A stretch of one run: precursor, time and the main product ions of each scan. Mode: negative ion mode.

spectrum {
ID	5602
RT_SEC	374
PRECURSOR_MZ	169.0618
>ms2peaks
78.9606 = 100
}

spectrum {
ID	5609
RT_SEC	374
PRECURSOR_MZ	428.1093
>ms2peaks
74.0282 = 1
78.9606 = 30
96.9652 = 1
131.0446 = 5
171.0062 = 100
}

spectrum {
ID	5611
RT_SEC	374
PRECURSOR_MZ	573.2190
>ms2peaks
59.0140 = 4
78.9581 = 1
110.0329 = 1
134.0437 = 2
152.9981 = 2
168.0443 = 1
171.0026 = 2
192.9814 = 1
211.0021 = 2
242.0815 = 100
243.0751 = 2
243.8358 = 1
304.0368 = 2
316.1158 = 15
328.0355 = 1
346.0606 = 2
460.0845 = 2
571.1259 = 8
}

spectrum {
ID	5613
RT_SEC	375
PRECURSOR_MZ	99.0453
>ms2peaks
59.0129 = 100
}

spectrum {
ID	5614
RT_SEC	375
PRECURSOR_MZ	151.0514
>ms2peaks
59.0064 = 100
}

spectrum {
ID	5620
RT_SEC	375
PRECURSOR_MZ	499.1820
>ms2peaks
78.9631 = 3
116.0728 = 11
168.0407 = 6
196.0680 = 2
213.0892 = 3
242.0793 = 100
243.0883 = 2
313.1499 = 3
433.2037 = 2
}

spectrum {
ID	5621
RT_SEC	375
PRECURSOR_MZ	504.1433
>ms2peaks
41.9963 = 3
74.0270 = 10
78.9581 = 3
123.0458 = 3
125.0695 = 25
139.0515 = 6
151.0525 = 44
152.0523 = 3
157.0622 = 19
169.0677 = 53
183.0425 = 100
184.0400 = 6
195.0443 = 76
201.0556 = 16
213.0584 = 37
229.0269 = 10
242.0793 = 48
247.0410 = 49
}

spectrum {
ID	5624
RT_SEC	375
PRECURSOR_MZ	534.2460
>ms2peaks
96.9652 = 6
128.0364 = 19
242.0815 = 13
261.0281 = 13
277.0747 = 13
277.0981 = 13
284.1265 = 13
297.1136 = 13
314.1204 = 13
314.1403 = 13
346.0450 = 13
384.1876 = 32
384.2124 = 13
397.1628 = 13
414.1994 = 100
415.2095 = 13
504.2503 = 13
528.1282 = 19
}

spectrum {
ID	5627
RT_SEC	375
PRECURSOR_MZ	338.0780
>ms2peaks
78.9593 = 60
96.9652 = 20
114.0171 = 20
122.9929 = 20
131.0430 = 20
135.0298 = 20
152.9981 = 100
154.0601 = 20
168.0443 = 40
170.9971 = 40
171.0081 = 20
182.0553 = 20
195.0521 = 20
197.0156 = 20
242.0706 = 20
256.0980 = 40
}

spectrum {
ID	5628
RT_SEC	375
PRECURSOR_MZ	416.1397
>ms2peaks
59.0151 = 33
87.0437 = 33
114.9763 = 33
127.0066 = 33
145.0923 = 33
159.0354 = 100
168.0388 = 33
197.0215 = 100
242.0859 = 33
243.0795 = 33
381.1201 = 33
}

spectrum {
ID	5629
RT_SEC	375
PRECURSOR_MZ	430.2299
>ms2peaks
78.9618 = 50
80.9609 = 25
115.0532 = 50
115.0637 = 25
127.0446 = 25
131.0832 = 25
145.0652 = 25
145.0957 = 50
159.0230 = 50
169.0458 = 25
171.0026 = 100
173.0113 = 50
173.0908 = 75
173.1037 = 25
173.1111 = 25
174.0757 = 50
244.1651 = 50
400.2266 = 100
}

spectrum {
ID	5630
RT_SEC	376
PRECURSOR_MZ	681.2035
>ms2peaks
166.9949 = 35
242.0772 = 35
244.1651 = 9
264.0584 = 9
301.1819 = 9
365.0295 = 26
400.2266 = 17
422.7623 = 9
424.1039 = 100
555.9988 = 9
}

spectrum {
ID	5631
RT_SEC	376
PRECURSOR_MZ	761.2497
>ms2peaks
213.0461 = 15
242.0815 = 45
247.0234 = 30
247.0432 = 76
424.0866 = 30
424.1039 = 100
504.1367 = 60
504.1588 = 30
681.3615 = 15
687.5336 = 15
}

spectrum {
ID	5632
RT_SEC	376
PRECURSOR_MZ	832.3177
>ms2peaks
171.0063 = 40
185.0192 = 31
197.0037 = 6
197.0215 = 12
242.0750 = 18
243.0817 = 6
244.0817 = 6
247.0344 = 12
256.1003 = 6
316.0884 = 6
317.1159 = 12
318.0876 = 18
318.1227 = 12
410.0974 = 12
428.0805 = 6
428.1096 = 39
429.1044 = 6
442.1283 = 100
}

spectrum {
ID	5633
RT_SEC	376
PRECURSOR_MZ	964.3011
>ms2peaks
170.9971 = 20
242.0772 = 20
318.0901 = 20
378.9944 = 20
426.7500 = 20
428.1037 = 40
429.0899 = 20
442.1283 = 60
450.0820 = 60
499.1800 = 20
636.1255 = 20
685.2108 = 20
707.1958 = 80
893.2036 = 40
964.3098 = 100
}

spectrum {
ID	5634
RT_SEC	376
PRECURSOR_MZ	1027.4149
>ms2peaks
185.0135 = 6
185.0269 = 30
242.0662 = 6
379.0436 = 6
398.2276 = 6
428.1067 = 83
442.1194 = 100
443.1157 = 6
450.0879 = 12
454.1183 = 6
699.2219 = 18
707.2070 = 12
770.2732 = 12
770.3005 = 12
942.2581 = 12
942.3271 = 30
956.3109 = 24
1027.4232 = 12
}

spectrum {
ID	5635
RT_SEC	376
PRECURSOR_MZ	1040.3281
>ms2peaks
269.0112 = 11
428.1096 = 4
442.1342 = 11
499.1737 = 4
526.0829 = 4
526.1183 = 31
527.1115 = 4
699.2256 = 4
723.1395 = 4
783.0980 = 7
783.1688 = 4
783.2081 = 80
783.2435 = 100
784.1324 = 4
784.2190 = 11
784.2545 = 4
980.2580 = 7
1040.3131 = 63
}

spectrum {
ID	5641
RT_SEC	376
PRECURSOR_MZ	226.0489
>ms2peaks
59.0161 = 5
71.0176 = 8
78.9605 = 100
96.9679 = 13
152.0089 = 8
152.9945 = 5
171.0006 = 5
}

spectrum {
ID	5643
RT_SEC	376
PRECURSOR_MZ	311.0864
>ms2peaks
74.0245 = 16
78.9568 = 16
87.0069 = 99
98.0599 = 80
109.0358 = 16
128.0347 = 100
150.0145 = 32
154.0618 = 48
168.0260 = 16
170.0355 = 16
170.0465 = 16
175.0390 = 16
178.0505 = 16
189.0217 = 16
193.0535 = 64
207.0325 = 16
221.0487 = 16
235.0562 = 16
}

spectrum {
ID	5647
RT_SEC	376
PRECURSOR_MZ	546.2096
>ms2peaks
119.0327 = 17
128.0331 = 100
134.0453 = 34
153.0049 = 17
160.0558 = 17
167.0874 = 17
172.1030 = 17
184.1066 = 34
198.1254 = 17
210.1354 = 17
212.1363 = 17
242.0704 = 17
271.0868 = 17
289.0932 = 34
289.1123 = 67
340.1781 = 17
384.1707 = 17
419.1841 = 17
}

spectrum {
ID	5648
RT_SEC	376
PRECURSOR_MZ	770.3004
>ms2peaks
171.0098 = 100
185.0152 = 100
256.0304 = 100
289.0860 = 100
384.1845 = 100
428.0859 = 100
442.1190 = 100
}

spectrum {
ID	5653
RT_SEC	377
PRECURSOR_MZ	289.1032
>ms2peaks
41.0069 = 2
73.0305 = 2
74.0306 = 2
82.0314 = 4
84.0455 = 3
96.0086 = 2
109.0769 = 2
126.0234 = 2
127.0493 = 2
128.0347 = 100
131.0477 = 2
135.0280 = 3
153.0692 = 2
160.0576 = 2
177.0675 = 3
195.0795 = 2
}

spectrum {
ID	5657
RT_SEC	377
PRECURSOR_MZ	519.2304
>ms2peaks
100.0372 = 13
111.0537 = 26
114.0575 = 64
115.0486 = 13
119.0312 = 13
152.9928 = 13
173.0518 = 13
180.0718 = 13
183.0671 = 13
185.0343 = 26
220.0742 = 13
236.1022 = 13
254.1475 = 13
269.0109 = 13
298.1436 = 100
311.0818 = 13
400.2066 = 26
405.1636 = 13
}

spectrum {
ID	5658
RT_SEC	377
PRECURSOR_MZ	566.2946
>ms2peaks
127.0493 = 2
128.0379 = 4
145.0583 = 6
180.0699 = 4
184.1104 = 2
185.0114 = 2
195.1148 = 2
208.1501 = 4
241.1225 = 4
291.0867 = 2
297.1836 = 4
297.1933 = 2
298.1363 = 4
309.1122 = 6
354.2057 = 4
420.2061 = 4
548.2922 = 4
566.2969 = 100
}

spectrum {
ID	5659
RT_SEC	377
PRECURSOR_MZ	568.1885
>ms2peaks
114.0575 = 8
145.0668 = 15
152.9928 = 8
185.0210 = 8
242.0813 = 30
279.0568 = 8
297.1836 = 8
309.1047 = 8
311.0818 = 100
312.0764 = 8
548.2625 = 8
566.2869 = 84
}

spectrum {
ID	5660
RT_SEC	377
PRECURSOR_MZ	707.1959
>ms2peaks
171.0061 = 33
185.0229 = 67
242.0704 = 33
311.0818 = 67
364.9969 = 67
379.0077 = 67
379.0296 = 67
391.0257 = 33
450.0786 = 100
450.0965 = 33
488.9323 = 33
566.2835 = 67
568.2915 = 33
}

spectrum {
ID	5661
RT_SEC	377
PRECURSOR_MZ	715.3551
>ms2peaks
153.1057 = 50
220.0742 = 50
242.0813 = 50
294.0261 = 50
379.0050 = 50
381.0951 = 50
406.2306 = 100
450.0696 = 50
450.2634 = 100
458.9998 = 50
494.2597 = 50
671.3081 = 100
671.3336 = 100
}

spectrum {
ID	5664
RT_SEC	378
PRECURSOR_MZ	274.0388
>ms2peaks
98.0641 = 100
100.0415 = 100
104.0312 = 100
114.0155 = 100
145.0922 = 100
}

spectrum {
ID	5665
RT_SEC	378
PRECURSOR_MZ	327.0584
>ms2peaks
61.9865 = 80
78.9593 = 100
78.9656 = 20
88.0362 = 20
113.0334 = 20
118.0476 = 20
128.0348 = 40
131.0478 = 40
145.0669 = 20
152.9911 = 20
154.0566 = 20
165.0594 = 20
168.0406 = 60
168.0534 = 20
171.0062 = 20
173.0926 = 20
209.0309 = 20
242.0727 = 60
}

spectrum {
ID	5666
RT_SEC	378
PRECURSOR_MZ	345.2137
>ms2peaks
74.0222 = 8
78.9581 = 16
87.0069 = 8
96.9748 = 8
99.0475 = 8
114.0545 = 8
125.0710 = 8
130.0876 = 8
131.0767 = 8
143.0397 = 8
145.0973 = 8
152.9980 = 100
154.0531 = 8
161.0476 = 8
169.0640 = 16
171.0816 = 16
239.0022 = 16
315.1671 = 16
}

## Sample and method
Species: Homo sapiens
Instrument: ABI Sciex 6600 TripleTOF
Preparation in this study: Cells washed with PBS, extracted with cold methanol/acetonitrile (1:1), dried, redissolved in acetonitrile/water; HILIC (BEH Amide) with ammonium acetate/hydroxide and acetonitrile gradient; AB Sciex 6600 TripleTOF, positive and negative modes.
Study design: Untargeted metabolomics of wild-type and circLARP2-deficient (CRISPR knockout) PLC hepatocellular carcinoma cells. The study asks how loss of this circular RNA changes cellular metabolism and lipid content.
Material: Cultured cells
Strain: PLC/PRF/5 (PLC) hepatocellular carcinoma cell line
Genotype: circLARP2 knockout
Sample: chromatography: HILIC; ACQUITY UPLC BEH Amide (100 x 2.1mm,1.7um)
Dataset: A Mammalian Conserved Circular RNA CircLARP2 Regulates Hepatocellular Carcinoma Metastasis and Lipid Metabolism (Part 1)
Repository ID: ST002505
